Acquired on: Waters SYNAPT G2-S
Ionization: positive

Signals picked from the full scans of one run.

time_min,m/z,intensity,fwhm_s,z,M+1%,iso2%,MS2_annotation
6.06,372.238,1.1e4,17,1,28,-,
6.06,450.176,1.1e4,25,-,-,-,
6.06,235.132,8.1e3,17,-,-,-,
6.06,235.170,6.3e3,17,-,-,-,
6.06,293.173,5.7e3,29,-,-,-,
6.06,427.132,4.8e3,34,-,-,-,
6.12,330.228,4.3e5,17,1,15,3,
6.12,278.175,1.7e5,25,-,-,-,
6.12,288.217,9.1e4,17,1,15,-,
6.12,454.207,6.7e4,17,-,-,-,C22H32NO9+
6.12,476.189,2.6e4,25,-,-,-,
6.12,463.157,2.5e4,13,-,-,-,
6.12,455.224,2.3e4,25,-,-,-,
6.12,435.199,1.6e4,17,-,-,-,
6.12,151.076,1.5e4,17,-,-,-,
6.12,204.087,1.3e4,21,1,11,-,
6.12,499.214,8.5e3,17,-,-,-,
6.12,138.055,7.8e3,34,-,-,-,
6.12,477.172,7.4e3,12,-,-,-,
6.12,247.133,7.2e3,13,-,-,-,
6.12,293.137,7.2e3,17,-,-,-,
6.12,229.144,7.0e3,24,-,-,-,
6.12,435.162,6.7e3,12,-,-,-,
6.12,165.091,6.0e3,34,-,-,-,
6.12,201.128,5.5e3,25,-,-,-,
6.20,308.185,2.5e5,16,1,17,-,
6.20,347.221,1.2e5,12,-,-,-,C21H31O4+
6.20,253.143,1.2e5,16,-,-,-,
6.20,314.222,1.1e5,21,-,-,-,
6.20,329.211,5.8e4,21,-,-,-,C21H29O3+
6.20,163.076,5.6e4,21,1,13,-,
6.20,455.188,3.6e4,21,1,22,-,
6.20,123.117,2.5e4,16,-,-,-,
6.20,249.112,1.8e4,16,-,-,-,
6.20,275.125,1.6e4,24,-,-,-,
6.20,107.050,1.5e4,24,-,-,-,
6.20,365.232,1.2e4,29,-,-,-,
6.20,531.204,1.1e4,12,-,-,-,
6.20,151.112,1.0e4,29,-,-,-,
6.20,385.146,9.8e3,16,-,-,-,
6.20,177.091,9.2e3,12,-,-,-,
6.20,306.097,8.1e3,29,-,-,-,
6.20,317.211,8.0e3,16,-,-,-,
6.20,299.202,7.9e3,21,-,-,-,
6.26,310.201,3.4e6,25,1,17,-,
6.26,145.065,1.6e5,17,-,-,-,
6.26,251.128,8.3e4,25,-,-,-,
6.26,464.191,5.8e4,17,-,-,-,C23H30NO9+
6.26,115.055,3.3e4,21,-,-,-,
6.26,131.086,1.2e4,17,-,-,-,
6.26,273.110,1.1e4,21,-,-,-,
6.26,119.086,1.0e4,25,-,-,-,
6.26,332.184,9.2e3,21,-,-,-,
6.26,419.131,8.4e3,21,-,-,-,
6.26,409.147,6.8e3,25,-,-,-,
6.26,116.061,5.8e3,25,-,-,-,
6.26,572.302,5.6e3,21,-,-,-,
6.32,300.217,7.3e5,16,1,21,-,
6.32,457.203,1.5e5,21,1,19,-,
6.32,295.205,2.8e4,21,-,-,-,
6.32,349.236,2.0e4,25,1,21,-,
6.32,223.169,1.9e4,24,-,-,-,
6.32,507.257,1.9e4,21,-,-,-,
6.32,205.159,1.2e4,24,-,-,-,
6.32,283.205,1.2e4,12,-,-,-,
6.32,526.270,1.1e4,16,-,-,-,
6.32,139.112,7.8e3,25,-,-,-,
6.32,281.173,6.5e3,42,-,-,-,
6.32,399.200,6.3e3,24,-,-,-,
6.32,318.210,6.2e3,21,-,-,-,
6.32,297.221,5.4e3,25,-,-,-,
6.32,187.148,5.2e3,45,-,-,-,
6.32,381.189,5.0e3,24,-,-,-,
6.41,191.107,3.6e5,17,-,-,-,
6.41,145.102,1.3e5,17,-,-,-,
6.41,117.070,7.0e4,25,-,-,-,
6.41,274.144,6.1e4,21,-,-,-,
6.41,288.159,5.9e4,21,-,-,-,
6.41,563.245,5.3e4,34,-,-,-,
6.41,173.096,5.0e4,12,-,-,-,
6.41,177.128,3.0e4,17,-,-,-,
6.41,356.243,2.8e4,25,-,-,-,
6.41,398.253,2.8e4,29,-,-,-,
6.41,486.173,1.4e4,16,-,-,-,
6.41,155.086,1.4e4,17,-,-,-,
6.41,253.195,1.0e4,24,1,22,-,
6.41,271.205,9.6e3,25,-,-,-,
6.41,128.062,8.9e3,21,-,-,-,
6.41,310.141,7.8e3,16,-,-,-,
6.41,505.240,6.6e3,21,-,-,-,
6.41,535.248,5.5e3,22,-,-,-,
6.41,143.086,5.5e3,21,-,-,-,
6.41,285.182,5.1e3,25,-,-,-,
6.47,358.258,1.0e5,17,1,20,-,
6.47,365.120,4.2e4,17,1,16,-,
6.47,412.284,3.9e4,17,-,-,-,
6.47,430.294,2.9e4,17,-,-,-,
6.47,121.102,2.0e4,24,-,-,-,
6.47,149.096,1.4e4,29,-,-,-,
6.47,189.090,8.6e3,24,-,-,-,
6.47,501.229,5.8e3,13,-,-,-,
6.47,354.228,5.7e3,25,1,30,-,
6.55,414.300,1.5e5,13,1,25,-,C26H40NO3+
6.55,453.173,1.7e4,13,-,-,-,
6.55,199.021,1.4e4,21,-,-,-,
6.55,293.135,1.2e4,17,-,-,-,
6.55,353.157,1.1e4,13,-,-,-,
6.55,476.191,1.1e4,24,-,-,-,
6.55,373.273,8.4e3,46,-,-,-,
6.55,562.321,7.4e3,22,-,-,-,
6.55,277.142,5.7e3,17,-,-,-,
6.55,409.183,5.1e3,21,-,-,-,
6.55,351.215,5.1e3,34,-,-,-,
6.55,217.032,5.1e3,22,-,-,-,
6.55,135.081,5.0e3,38,-,-,-,
6.61,367.136,5.5e4,21,1,17,-,
6.61,453.209,3.6e4,17,1,24,-,
6.61,237.185,3.4e4,29,-,-,-,
6.61,344.243,3.1e4,21,-,-,-,
6.61,413.178,2.9e4,17,1,21,-,
6.61,400.268,2.0e4,21,-,-,-,
6.61,435.198,1.8e4,17,-,-,-,
6.61,237.148,1.4e4,17,-,-,-,
6.61,201.164,1.0e4,17,-,-,-,
6.61,529.261,8.5e3,21,-,-,-,
6.61,219.175,6.4e3,21,-,-,-,
6.61,287.200,6.1e3,25,-,-,-,
6.61,389.120,6.0e3,25,-,-,-,
6.61,437.177,5.2e3,46,-,-,-,
6.61,411.235,5.0e3,21,-,-,-,
6.61,323.183,4.8e3,29,-,-,-,
6.69,567.204,5.1e5,21,-,-,-,C25H36NaO13+
6.69,302.232,1.4e5,12,1,16,-,
6.69,135.117,2.0e4,16,-,-,-,
6.69,353.247,1.1e4,21,-,-,-,
6.69,465.247,8.8e3,29,-,-,-,
6.69,391.172,8.0e3,29,-,-,-,
6.75,159.118,2.9e4,17,-,-,-,
6.75,163.076,2.6e4,25,-,-,-,
6.75,504.279,2.0e4,12,-,-,-,
6.75,205.122,1.9e4,17,-,-,-,
6.75,549.266,1.2e4,16,-,-,-,
6.75,269.192,1.2e4,25,-,-,-,
6.75,203.180,5.4e3,17,-,-,-,
6.81,314.233,1.1e6,16,1,16,-,C17H32NO4+
6.81,356.243,1.6e5,12,1,19,-,
6.81,204.087,7.6e4,16,-,-,-,
6.81,138.056,6.2e4,21,-,-,-,
6.81,451.193,3.6e4,16,-,-,-,
6.81,295.151,1.7e4,16,-,-,-,
6.81,279.158,1.1e4,16,-,-,-,
6.81,151.076,9.2e3,21,-,-,-,
6.81,326.233,8.0e3,16,-,-,-,
6.81,207.175,7.9e3,12,-,-,-,
6.81,289.179,7.0e3,29,-,-,-,
6.81,437.213,6.8e3,16,-,-,-,
6.89,391.135,1.5e4,17,-,-,-,
6.89,357.278,1.2e4,17,-,-,-,
6.89,439.193,9.7e3,29,1,23,-,
6.89,235.170,8.1e3,21,-,-,-,
6.89,275.162,8.0e3,33,-,-,-,
6.89,253.195,6.7e3,21,-,-,-,
6.89,281.226,6.4e3,21,-,-,-,
6.89,299.236,5.6e3,34,-,-,-,
6.89,173.133,5.3e3,41,-,-,-,
6.89,419.239,5.0e3,29,-,-,-,
6.95,358.258,6.0e5,17,1,18,-,
6.95,485.235,4.6e4,17,1,22,-,
6.95,237.149,4.4e4,17,-,-,-,
6.95,257.157,4.2e4,22,-,-,-,
6.95,291.159,4.0e4,21,-,-,-,
6.95,355.263,1.9e4,29,1,27,-,
6.95,274.183,1.8e4,17,-,-,-,
6.95,351.180,1.5e4,17,-,-,-,
6.95,413.304,7.4e3,24,-,-,-,
6.95,251.201,6.9e3,21,-,-,-,
6.95,409.220,6.3e3,33,-,-,-,
6.95,521.272,5.6e3,22,-,-,-,
7.03,414.300,5.1e4,12,-,-,-,
7.03,403.136,4.5e4,17,-,-,-,
7.03,328.248,2.7e4,17,1,24,-,
7.03,393.151,1.2e4,13,-,-,-,
7.03,179.143,6.7e3,17,-,-,-,
7.03,137.133,5.9e3,24,-,-,-,
7.09,209.117,1.2e5,22,-,-,-,
7.09,441.209,1.0e5,21,1,20,-,
7.09,255.211,8.7e4,12,-,-,-,C19H27+
7.09,381.315,3.2e4,25,-,-,-,
7.09,273.221,1.8e4,29,-,-,-,
7.09,369.152,1.5e4,21,-,-,-,
7.09,265.178,1.3e4,17,-,-,-,
7.09,251.128,1.2e4,17,-,-,-,
7.09,189.164,1.1e4,17,-,-,-,
7.09,479.224,9.7e3,24,-,-,-,
7.09,557.345,8.4e3,21,-,-,-,
7.09,207.175,8.2e3,17,-,-,-,
7.09,215.180,6.6e3,21,-,-,-,
7.09,575.357,6.1e3,25,-,-,-,
7.09,261.110,6.0e3,21,-,-,-,
7.09,649.354,6.0e3,24,-,-,-,
